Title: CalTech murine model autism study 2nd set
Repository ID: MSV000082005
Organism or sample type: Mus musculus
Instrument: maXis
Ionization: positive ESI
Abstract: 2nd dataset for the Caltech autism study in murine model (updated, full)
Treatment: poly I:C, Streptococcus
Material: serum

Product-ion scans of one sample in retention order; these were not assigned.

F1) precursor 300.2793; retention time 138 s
83.0858 (109), 140.1421 (178), 141.1469 (133), 192.0098 (97), 199.9457 (125), 206.0830 (146), 206.9279 (138), 208.1701 (263), 216.9767 (93), 228.9969 (150), 235.9660 (93), 243.0334 (138), 246.9895 (113), 251.9408 (113), 263.7334 (93), 280.9812 (113), 284.2350 (97), 300.2777 (999)

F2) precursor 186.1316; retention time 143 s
115.0712 (152), 117.9770 (117), 127.0936 (246), 127.9810 (109), 129.9356 (105), 140.9956 (140), 145.1041 (148), 147.0815 (121), 161.9701 (226), 162.0056 (125), 163.0042 (242), 163.0519 (137), 163.1169 (999), 168.1050 (113), 179.9649 (121), 181.1249 (375), 181.9466 (117), 186.1292 (987)

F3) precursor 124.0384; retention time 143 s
84.9595 (164), 103.9539 (84), 113.9661 (92), 124.0396 (999)

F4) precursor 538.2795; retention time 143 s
148.0046 (546), 278.1689 (139), 404.7361 (170), 432.4670 (273), 436.8286 (139), 446.1385 (175), 451.5013 (175), 455.3395 (148), 485.2462 (166), 488.9881 (139), 498.4999 (220), 498.9992 (143), 503.2697 (242), 507.5050 (264), 516.0691 (170), 518.2466 (148), 536.2650 (381), 538.2725 (999)

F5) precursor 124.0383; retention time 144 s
78.0338 (67), 84.9583 (74), 113.9719 (137), 117.9596 (100), 124.0392 (999)

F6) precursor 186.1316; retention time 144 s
107.0513 (89), 117.9726 (108), 128.9639 (96), 135.9935 (173), 142.9673 (136), 143.9575 (108), 145.9523 (148), 157.9938 (102), 161.9702 (345), 162.1101 (99), 162.9156 (108), 162.9779 (92), 163.1144 (999), 163.9441 (89), 164.0564 (92), 179.9837 (126), 181.1249 (370), 181.9514 (170)

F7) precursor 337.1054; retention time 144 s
82.9454 (80), 136.9289 (106), 195.0373 (51), 213.0491 (58), 225.0627 (93), 233.0560 (64), 236.9628 (74), 255.0913 (51), 268.9826 (93), 279.1546 (80), 280.9697 (93), 281.2274 (64), 302.0547 (67), 305.7857 (106), 315.0560 (93), 319.1491 (71), 335.1897 (61), 337.1095 (999)

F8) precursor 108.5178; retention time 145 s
86.8051 (82), 87.0054 (214), 89.5101 (186), 89.9495 (52), 93.5229 (77), 96.0106 (134), 97.5075 (77), 97.5356 (77), 98.5127 (999), 98.6736 (35), 103.6109 (33)

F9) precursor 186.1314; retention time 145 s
113.0273 (135), 117.9803 (216), 123.9452 (161), 125.9783 (135), 127.0980 (102), 128.1039 (161), 128.9509 (93), 149.9825 (106), 150.9938 (110), 159.0674 (93), 163.1155 (398), 164.1146 (212), 167.0306 (110), 181.1250 (356), 181.9515 (292), 181.9718 (106), 182.9515 (119), 186.1296 (999)

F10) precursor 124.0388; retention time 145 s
80.0478 (117), 84.9608 (95), 122.0139 (99), 124.0405 (999)

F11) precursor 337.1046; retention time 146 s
123.0407 (66), 149.0602 (62), 158.0137 (80), 163.1541 (73), 163.8997 (146), 167.9529 (150), 191.0059 (87), 221.0489 (120), 223.1871 (139), 230.0213 (66), 240.9304 (66), 251.9913 (73), 260.0557 (77), 273.1018 (95), 278.1928 (62), 300.9291 (80), 334.2482 (77), 337.1018 (999)

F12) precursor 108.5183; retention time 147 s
87.0064 (378), 89.5059 (94), 96.0107 (301), 97.5139 (197), 98.5131 (999), 100.4255 (55), 106.4953 (55), 108.5218 (74)

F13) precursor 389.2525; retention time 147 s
99.0766 (95), 188.1176 (100), 192.9844 (124), 209.9775 (137), 233.0857 (182), 237.0800 (100), 264.1296 (104), 287.9916 (116), 289.0912 (100), 296.9987 (112), 310.9792 (104), 315.0179 (91), 330.1848 (95), 355.2194 (91), 355.2726 (187), 364.9157 (124), 387.2209 (365), 389.2504 (999)

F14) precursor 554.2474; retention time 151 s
247.1259 (45), 263.2020 (51), 314.7743 (65), 349.1621 (43), 429.1273 (50), 444.0546 (45), 481.4542 (83), 497.4806 (48), 500.2127 (106), 502.2326 (46), 518.2336 (171), 519.2404 (71), 534.8008 (58), 536.2328 (149), 537.2427 (56), 538.2824 (128), 551.2080 (68), 554.2480 (999)

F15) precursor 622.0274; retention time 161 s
162.0828 (49), 183.0685 (49), 269.9364 (95), 287.9478 (54), 311.9479 (130), 413.9899 (105), 417.1893 (58), 429.1317 (62), 439.9160 (62), 454.4807 (93), 540.0049 (109), 541.5698 (58), 552.6599 (70), 558.0281 (82), 574.9423 (64), 581.0774 (72), 596.9150 (56), 622.0307 (999)

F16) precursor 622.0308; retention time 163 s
137.1351 (66), 185.9493 (51), 195.1076 (53), 208.9638 (55), 261.1541 (45), 282.8984 (46), 287.9538 (58), 312.9193 (43), 362.0303 (53), 373.9979 (50), 393.9655 (110), 443.1881 (56), 494.9073 (51), 501.5119 (45), 520.0170 (43), 526.9692 (76), 568.0209 (43), 622.0281 (999)

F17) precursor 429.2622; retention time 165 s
155.1073 (95), 169.0970 (92), 201.9841 (99), 212.9434 (95), 269.0281 (89), 275.0936 (95), 279.2103 (102), 295.1149 (89), 361.9899 (95), 365.2346 (89), 371.2547 (92), 381.6838 (95), 398.8868 (99), 401.8562 (126), 403.8612 (95), 407.1624 (89), 407.9959 (130), 429.2621 (999)

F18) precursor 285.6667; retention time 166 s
147.0390 (142), 155.0755 (142), 175.0159 (163), 185.0867 (176), 190.0905 (132), 206.1122 (281), 215.1185 (227), 224.1253 (999), 233.1327 (515), 246.1504 (125), 249.0707 (132), 260.1449 (169), 263.1555 (521), 269.1090 (200), 271.1299 (169), 272.1548 (711), 274.1569 (423), 283.1629 (207)

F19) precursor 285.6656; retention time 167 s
145.1054 (164), 183.0868 (225), 188.1182 (120), 196.0952 (166), 203.1051 (166), 206.1142 (172), 211.1155 (113), 215.1207 (789), 224.1260 (915), 233.1291 (722), 242.1354 (161), 251.1345 (125), 254.1481 (213), 260.1426 (307), 263.1498 (999), 272.1521 (581), 274.1562 (213), 275.1619 (154)

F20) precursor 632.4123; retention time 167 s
149.0986 (96), 161.1322 (116), 163.0671 (102), 214.1629 (113), 215.1259 (94), 355.2604 (105), 392.2840 (127), 429.2392 (121), 447.2483 (380), 448.2415 (129), 465.2525 (96), 465.2961 (94), 486.1293 (91), 585.3694 (91), 608.3981 (105), 615.0305 (96), 629.3229 (105), 632.4178 (999)

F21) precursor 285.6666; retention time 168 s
81.0513 (111), 107.0889 (101), 123.1297 (124), 135.1060 (111), 152.0915 (111), 182.0806 (130), 189.0937 (150), 190.0919 (104), 215.1268 (228), 221.0686 (143), 224.0494 (137), 224.1269 (999), 233.1299 (527), 263.1234 (169), 263.1519 (569), 268.0121 (137), 272.1552 (589), 274.1556 (283)

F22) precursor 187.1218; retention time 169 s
109.1002 (89), 116.9969 (118), 118.9402 (105), 128.1019 (89), 128.9497 (76), 142.9694 (151), 149.0480 (105), 162.9052 (69), 163.1029 (99), 165.0760 (214), 165.8778 (95), 181.9516 (72), 181.9782 (174), 187.1211 (999)

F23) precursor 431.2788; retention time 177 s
139.9998 (41), 204.1793 (43), 270.0898 (49), 309.1223 (35), 313.2071 (38), 318.9246 (48), 319.1913 (35), 340.8215 (52), 366.9185 (43), 372.7862 (41), 381.0464 (40), 385.0196 (35), 404.0956 (35), 410.7670 (40), 427.3997 (41), 428.3226 (41), 429.2601 (78), 431.2747 (999)

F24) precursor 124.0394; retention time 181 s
84.0472 (112), 124.0371 (999)

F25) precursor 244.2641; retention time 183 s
93.0690 (135), 97.0647 (97), 119.9798 (143), 132.9822 (126), 141.0067 (89), 160.9685 (76), 164.0734 (105), 174.9051 (114), 175.9995 (114), 188.9662 (76), 195.1363 (97), 197.1102 (148), 200.0700 (89), 220.9519 (110), 223.0679 (143), 234.9720 (122), 242.2943 (110), 244.2664 (999)

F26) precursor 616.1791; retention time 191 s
175.8940 (36), 184.2228 (52), 274.9282 (36), 391.0768 (47), 457.4714 (46), 496.1534 (40), 497.1418 (61), 498.1533 (242), 499.1545 (70), 506.9565 (36), 514.9799 (35), 520.8498 (39), 557.1658 (663), 558.1722 (229), 591.3221 (53), 614.1801 (100), 614.4772 (35), 616.1794 (999)

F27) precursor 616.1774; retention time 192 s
253.0323 (28), 268.9203 (28), 426.4738 (25), 452.9924 (26), 465.0357 (27), 484.1252 (41), 496.1608 (42), 498.1473 (230), 499.1483 (51), 549.0259 (30), 557.1634 (358), 558.1664 (164), 558.6313 (29), 559.1737 (53), 562.9597 (25), 590.3177 (40), 614.1840 (61), 616.1795 (999)

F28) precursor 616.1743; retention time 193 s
117.0976 (20), 339.2165 (21), 471.5504 (25), 482.1085 (23), 497.1475 (51), 498.1484 (145), 499.0807 (21), 499.1480 (60), 500.1542 (25), 540.0153 (29), 553.4293 (21), 555.1653 (47), 557.1671 (294), 558.0868 (21), 558.1628 (78), 599.1555 (20), 614.1814 (78), 616.1779 (999)

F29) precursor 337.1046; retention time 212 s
124.0360 (100), 150.9800 (96), 194.9058 (91), 195.0151 (119), 209.1452 (105), 230.8354 (110), 233.0007 (128), 245.1123 (123), 253.0056 (123), 253.1032 (110), 277.2128 (110), 290.9329 (160), 294.9616 (169), 311.9732 (146), 312.8441 (141), 334.9174 (123), 335.2160 (178), 337.1064 (999)

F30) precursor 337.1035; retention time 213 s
149.0617 (88), 176.9387 (125), 185.9711 (125), 188.0202 (130), 193.0873 (121), 193.1248 (117), 218.9484 (113), 225.9342 (184), 243.0455 (96), 249.8430 (84), 266.9547 (125), 304.1319 (125), 308.9492 (88), 314.9517 (100), 319.9390 (113), 326.1793 (105), 331.9124 (113), 337.1019 (999)
